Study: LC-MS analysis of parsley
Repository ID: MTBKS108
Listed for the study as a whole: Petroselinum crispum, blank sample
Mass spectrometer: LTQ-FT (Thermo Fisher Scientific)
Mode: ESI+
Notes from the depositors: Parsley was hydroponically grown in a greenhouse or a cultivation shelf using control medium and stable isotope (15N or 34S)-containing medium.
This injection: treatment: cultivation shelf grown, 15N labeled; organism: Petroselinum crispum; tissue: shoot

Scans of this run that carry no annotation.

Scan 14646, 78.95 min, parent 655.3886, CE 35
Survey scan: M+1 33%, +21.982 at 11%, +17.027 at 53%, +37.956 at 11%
343.318 16
362.375 10
389.352 11
408.260 13
417.099 14
419.282 17
441.053 13
453.401 12
477.416 20
493.405 19
499.180 14
513.651 10
528.389 27
529.099 10
536.618 11
544.387 26
565.817 12
573.802 24
587.963 16
596.862 16
597.502 18
600.862 11
615.310 21
619.579 37
623.327 10
632.538 16
636.646 86
637.483 100

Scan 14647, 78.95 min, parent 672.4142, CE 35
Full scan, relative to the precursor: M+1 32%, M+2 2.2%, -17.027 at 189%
265.306 8
267.983 9
279.188 10
305.166 12
345.230 8
355.212 27
368.769 17
377.810 9
384.235 8
403.324 10
426.257 12
468.543 15
492.373 13
493.373 8
535.245 16
540.305 11
542.251 8
543.398 12
566.158 11
587.605 18
590.788 18
607.640 17
636.434 26
644.436 13
653.445 19
654.421 100
655.070 45
663.218 9

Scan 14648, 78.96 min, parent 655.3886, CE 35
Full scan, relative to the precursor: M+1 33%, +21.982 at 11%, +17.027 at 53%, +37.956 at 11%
260.094 7
332.042 7
403.159 6
407.009 11
447.089 6
482.568 7
492.276 6
515.347 6
549.869 7
565.791 19
568.274 6
575.562 7
589.023 7
590.757 6
595.870 9
597.564 6
612.445 6
613.240 12
615.465 19
616.450 12
624.144 21
627.443 6
632.544 9
637.604 100
638.465 31
639.626 27
642.427 7
646.907 8

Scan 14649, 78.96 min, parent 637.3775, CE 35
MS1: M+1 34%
183.077 2
313.294 100
331.064 2
385.198 4
397.208 2
409.362 4
439.288 11
457.259 63
475.177 14
619.409 4

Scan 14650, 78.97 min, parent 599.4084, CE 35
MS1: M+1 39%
181.033 5
183.181 6
185.187 4
203.154 14
207.232 8
209.154 11
211.163 4
221.124 100
233.212 4
235.173 5
247.159 10
263.143 5
281.335 4
287.302 8
299.252 18
313.206 4
365.358 5
373.395 9
391.268 39
401.446 5
419.389 14
427.332 20
441.476 9
443.336 4
507.431 78
543.498 6
563.422 14
581.464 71

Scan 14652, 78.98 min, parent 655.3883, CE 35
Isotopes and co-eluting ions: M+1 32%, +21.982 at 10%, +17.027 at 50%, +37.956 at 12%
209.125 11
309.281 12
330.997 11
389.337 17
402.486 8
403.313 14
409.394 8
450.235 10
454.321 10
473.124 8
475.569 16
497.376 14
500.763 20
557.411 10
560.057 8
567.309 13
597.433 30
608.421 9
611.507 8
614.404 30
615.388 10
618.739 12
623.455 29
631.292 12
636.474 57
637.370 100
639.739 10
645.946 22

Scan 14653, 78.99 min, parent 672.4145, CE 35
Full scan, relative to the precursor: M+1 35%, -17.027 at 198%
264.133 15
270.110 10
304.978 32
370.238 9
373.333 10
411.717 9
429.357 31
444.318 20
492.536 17
507.401 9
543.914 22
558.366 14
569.966 35
587.379 23
595.365 21
606.084 18
606.845 12
609.653 16
614.506 12
618.385 18
626.239 21
626.902 11
629.308 13
637.470 24
641.401 20
653.401 100
654.372 74
655.268 34

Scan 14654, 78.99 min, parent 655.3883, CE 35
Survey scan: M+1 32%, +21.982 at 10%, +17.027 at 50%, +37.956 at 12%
325.379 8
351.115 10
389.250 11
404.886 9
407.147 8
410.275 23
462.861 9
477.437 9
499.991 13
503.365 8
543.287 9
568.317 8
581.480 12
603.426 12
611.421 9
614.595 15
615.306 18
616.217 31
623.881 19
626.386 9
627.731 9
629.644 10
631.293 27
632.429 16
637.500 100
638.193 52
639.208 22
640.042 23

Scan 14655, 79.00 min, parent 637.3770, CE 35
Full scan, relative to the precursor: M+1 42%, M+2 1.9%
183.082 2
313.319 100
331.135 2
355.329 2
385.300 2
397.310 2
409.319 3
439.243 12
457.345 63
475.385 11
619.351 5

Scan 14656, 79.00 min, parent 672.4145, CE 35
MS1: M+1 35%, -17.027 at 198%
219.021 6
236.244 6
288.725 5
293.258 13
382.990 12
445.166 23
451.535 7
460.229 6
463.780 7
467.150 14
473.749 15
485.465 16
520.124 6
521.040 7
543.368 16
556.406 8
561.738 7
568.933 40
601.736 12
627.791 5
629.320 12
630.373 14
631.637 7
637.271 16
650.236 6
652.162 16
655.392 100
663.905 9

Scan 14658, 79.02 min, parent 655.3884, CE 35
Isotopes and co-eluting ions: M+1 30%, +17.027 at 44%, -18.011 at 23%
287.289 9
302.270 8
313.196 9
330.968 7
373.445 9
375.269 9
475.554 7
493.312 15
506.007 7
507.558 16
509.325 16
525.247 18
537.188 8
543.032 8
560.273 13
572.787 7
581.506 15
595.440 11
609.122 13
611.491 13
614.522 17
615.384 49
619.378 10
631.370 55
636.474 100
637.490 94
638.901 24
639.519 24

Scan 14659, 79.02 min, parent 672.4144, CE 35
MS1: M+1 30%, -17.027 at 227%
273.099 29
293.209 31
331.329 52
347.710 23
365.286 29
381.859 32
435.740 22
507.337 31
524.599 46
542.407 64
566.529 21
592.449 33
596.412 21
604.446 21
612.645 50
613.539 47
622.386 29
627.405 41
629.631 43
630.789 21
637.635 25
640.445 23
641.461 32
649.970 48
653.544 39
654.394 100
655.299 24
658.185 23

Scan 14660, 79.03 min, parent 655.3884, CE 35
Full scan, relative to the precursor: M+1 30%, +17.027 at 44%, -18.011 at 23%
273.059 11
347.290 13
389.297 17
417.194 12
447.270 22
475.423 14
500.745 9
503.216 9
509.354 17
511.357 12
547.216 14
574.684 30
593.928 22
595.672 12
611.104 15
615.406 37
616.409 67
617.314 8
619.540 23
630.631 20
631.424 31
632.250 45
633.462 17
637.521 100
638.533 66
639.606 45
640.358 9
647.474 33

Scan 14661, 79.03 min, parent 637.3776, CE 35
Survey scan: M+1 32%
313.383 100
331.154 2
341.315 3
355.416 2
383.342 3
385.273 4
397.272 3
409.380 3
439.282 11
457.406 57
475.267 12
619.328 3

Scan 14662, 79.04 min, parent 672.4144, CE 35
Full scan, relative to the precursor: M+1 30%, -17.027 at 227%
238.191 16
265.316 6
365.104 5
438.305 8
440.461 5
456.220 4
461.291 12
481.107 5
485.341 11
505.082 8
513.207 6
516.397 8
524.331 9
533.092 5
539.376 9
583.405 13
587.763 9
599.461 15
601.416 10
603.125 7
606.794 8
611.361 13
613.616 7
627.276 5
643.181 8
652.221 6
655.400 100
656.622 13

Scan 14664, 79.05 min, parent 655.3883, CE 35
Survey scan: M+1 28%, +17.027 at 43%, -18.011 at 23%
287.178 9
327.356 17
377.672 11
393.430 9
404.756 18
475.231 20
477.239 16
483.651 10
493.227 9
499.179 10
512.200 12
526.491 9
558.988 14
569.776 13
573.472 9
589.902 10
597.476 11
601.323 13
614.165 27
615.226 100
616.223 21
623.337 19
629.699 10
631.361 60
633.128 14
636.587 95
637.582 80
639.279 46

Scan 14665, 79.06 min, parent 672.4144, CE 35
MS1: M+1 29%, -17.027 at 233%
211.167 34
213.170 18
303.247 7
314.260 27
317.273 36
327.339 17
352.278 18
354.181 16
377.395 28
389.376 7
488.224 27
493.312 29
528.374 51
547.353 22
585.297 26
602.542 22
612.258 14
615.743 24
626.749 13
627.946 13
636.636 18
640.057 19
641.932 20
653.728 13
654.894 100
655.758 50

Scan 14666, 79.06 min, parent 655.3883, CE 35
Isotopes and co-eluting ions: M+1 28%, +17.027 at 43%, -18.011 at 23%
239.151 9
265.133 7
295.311 9
305.090 7
307.107 9
327.125 11
373.289 10
389.281 14
422.152 9
448.123 7
463.242 8
477.141 18
492.227 15
511.240 7
525.448 8
575.057 38
597.331 17
609.884 8
615.175 59
616.376 67
617.541 8
623.494 14
631.269 28
632.492 17
637.582 100
638.560 31
639.763 86
640.502 21

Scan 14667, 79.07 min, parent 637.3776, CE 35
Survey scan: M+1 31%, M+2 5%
201.112 2
239.177 2
313.313 100
331.011 2
355.251 2
385.332 3
397.361 2
409.356 3
439.250 14
457.305 63
474.563 2
475.406 12
619.341 3

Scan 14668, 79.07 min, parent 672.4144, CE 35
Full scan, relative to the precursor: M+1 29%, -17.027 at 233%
337.097 12
339.061 9
347.340 18
349.188 9
361.105 20
368.055 18
378.761 16
411.261 23
454.678 16
467.562 12
483.514 18
501.414 14
516.907 23
519.702 12
569.460 12
573.637 9
592.555 12
599.459 13
603.151 46
606.963 29
615.714 14
619.923 25
629.394 21
642.787 12
651.373 10
654.380 33
655.280 100
664.420 10

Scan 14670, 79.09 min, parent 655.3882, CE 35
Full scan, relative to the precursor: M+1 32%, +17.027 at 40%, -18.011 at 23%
223.200 8
305.298 11
331.063 29
389.149 8
395.468 8
430.387 8
449.530 8
470.433 7
475.459 10
481.094 22
494.338 9
497.066 7
522.852 7
557.626 10
558.299 9
573.360 11
594.133 10
611.677 9
613.333 22
615.155 86
623.690 9
626.225 12
627.429 7
630.611 25
631.403 20
636.630 55
637.596 68
639.183 100

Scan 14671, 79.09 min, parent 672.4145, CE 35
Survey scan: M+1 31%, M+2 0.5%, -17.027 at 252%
290.984 28
347.912 20
389.262 15
403.290 8
428.793 22
444.338 9
459.255 9
467.191 11
470.444 8
479.719 65
482.386 45
505.781 20
530.643 37
565.382 26
582.564 25
585.773 12
587.294 17
590.743 23
592.705 12
611.954 15
613.819 25
614.558 14
627.904 44
630.476 12
631.321 18
640.743 9
653.899 100
655.150 93

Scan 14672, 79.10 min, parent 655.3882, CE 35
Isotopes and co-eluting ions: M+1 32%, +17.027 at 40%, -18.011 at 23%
242.013 5
287.075 6
338.338 5
349.362 8
375.230 7
395.192 11
438.179 7
457.369 8
482.164 17
493.402 7
515.597 7
523.448 6
535.245 12
571.227 5
597.928 13
612.039 13
613.449 8
615.214 81
616.362 79
619.331 10
621.705 6
624.358 20
631.140 27
632.582 25
637.642 81
638.642 42
639.821 100
647.470 14

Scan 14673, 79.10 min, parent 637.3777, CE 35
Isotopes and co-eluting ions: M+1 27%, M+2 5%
201.113 2
313.302 100
385.361 2
409.350 3
421.440 2
439.218 11
457.294 53
475.371 11
619.393 4

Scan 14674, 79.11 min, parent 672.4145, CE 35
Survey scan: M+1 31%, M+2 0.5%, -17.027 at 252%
259.720 21
293.283 17
325.674 26
347.322 51
351.089 29
353.176 20
406.891 13
415.743 43
427.480 18
453.042 21
455.412 32
456.427 33
461.289 37
477.341 13
483.125 69
505.434 24
519.181 36
527.166 15
571.454 27
574.914 16
592.459 13
600.238 35
629.197 66
629.869 21
635.085 18
651.145 39
655.710 100
656.692 18

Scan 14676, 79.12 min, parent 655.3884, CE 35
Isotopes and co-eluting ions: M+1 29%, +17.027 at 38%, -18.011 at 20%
251.215 7
271.211 5
272.181 12
313.353 8
327.369 11
330.820 18
389.697 8
399.333 6
422.275 7
465.335 9
469.822 9
477.000 7
493.341 7
502.521 5
526.293 7
567.286 7
571.245 11
591.602 6
595.200 10
613.852 8
615.391 100
617.122 5
623.264 52
631.214 31
636.569 56
637.611 72
639.331 87
647.207 6

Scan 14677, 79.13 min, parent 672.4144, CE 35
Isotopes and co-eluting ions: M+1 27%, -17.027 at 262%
312.955 21
322.345 36
348.055 17
351.306 10
354.840 11
356.159 33
368.130 14
375.425 9
393.240 20
411.662 47
440.962 19
459.459 32
542.656 24
563.288 24
568.844 69
573.579 70
584.410 36
587.420 23
593.466 37
594.486 13
609.414 36
628.393 10
634.519 30
636.243 30
637.420 26
654.019 100
655.226 45
658.548 12

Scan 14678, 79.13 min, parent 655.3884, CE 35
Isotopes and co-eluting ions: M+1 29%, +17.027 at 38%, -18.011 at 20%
256.927 7
328.198 7
389.353 11
411.997 8
465.447 7
475.122 10
493.319 8
501.571 11
557.820 14
566.015 11
581.385 10
596.627 7
603.746 11
606.051 7
610.335 8
611.289 7
612.303 12
614.665 8
615.440 100
616.339 29
617.171 11
631.349 25
632.359 24
637.333 47
638.297 42
639.640 98
640.644 16
646.824 38

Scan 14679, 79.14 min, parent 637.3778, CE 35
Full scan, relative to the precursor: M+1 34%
313.354 100
385.224 3
409.385 3
421.372 2
439.286 11
457.291 58
475.189 12
619.326 4

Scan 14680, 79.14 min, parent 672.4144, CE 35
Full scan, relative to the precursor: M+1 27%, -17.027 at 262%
266.273 33
305.263 33
446.298 31
448.724 29
459.090 31
519.187 47
523.214 35
525.573 24
529.461 34
536.630 32
541.116 25
548.661 50
550.177 55
578.853 62
587.473 25
591.486 54
612.489 46
613.913 24
629.340 73
631.867 24
637.163 39
638.044 72
641.687 42
642.495 23
645.501 35
653.387 21
654.865 100
655.522 61
